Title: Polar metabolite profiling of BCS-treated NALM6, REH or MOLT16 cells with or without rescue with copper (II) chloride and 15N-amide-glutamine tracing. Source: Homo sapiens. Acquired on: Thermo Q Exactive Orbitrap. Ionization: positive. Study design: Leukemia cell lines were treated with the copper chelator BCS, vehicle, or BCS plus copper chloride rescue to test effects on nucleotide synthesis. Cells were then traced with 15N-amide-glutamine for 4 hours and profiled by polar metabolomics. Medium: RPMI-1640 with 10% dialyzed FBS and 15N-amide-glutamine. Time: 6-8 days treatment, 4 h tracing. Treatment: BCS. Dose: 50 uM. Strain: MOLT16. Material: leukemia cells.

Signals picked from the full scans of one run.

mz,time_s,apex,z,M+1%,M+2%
507.055,855,8.4e4,-,-,-
70.065,863,1.8e5,-,-,-
315.173,866,1.4e5,-,-,-
371.020,867,1.3e5,-,-,-
129.139,869,2.8e5,-,-,-
366.065,869,2.4e5,1,15,-
199.145,869,1.4e5,-,-,-
172.142,869,8.5e4,-,-,-
146.165,870,1.0e6,-,-,-
709.788,870,1.5e5,-,-,-
993.303,870,1.3e5,-,-,-
75.075,870,9.5e4,-,-,-
175.111,873,7.7e5,-,-,-
175.126,873,5.4e5,-,-,-
70.065,873,4.6e5,-,-,-
175.129,873,3.7e5,-,-,-
185.119,873,1.7e5,-,-,-
185.134,873,9.3e4,-,-,-
179.091,875,1.7e5,-,-,-
229.091,875,1.7e5,-,-,-
175.106,875,1.5e5,-,-,-
73.063,875,9.4e4,-,-,-
242.175,875,8.8e4,-,-,-
130.098,876,8.8e5,-,-,-
253.096,876,2.2e5,-,-,-
167.104,876,2.1e5,-,-,-
371.211,876,1.7e5,-,-,-
157.109,876,1.6e5,-,-,-
219.109,876,1.4e5,-,-,-
237.080,876,1.1e5,-,-,-
259.075,876,1.1e5,-,-,-
170.118,876,9.9e4,-,-,-
391.051,876,9.8e4,-,-,-
248.123,876,9.5e4,-,-,-
241.065,876,9.4e4,-,-,-
393.193,876,8.2e4,-,-,-
219.083,878,7.3e5,1,7,-
213.075,878,1.4e5,-,-,-
349.229,878,9.5e4,-,-,-
175.112,879,7.2e5,-,-,-
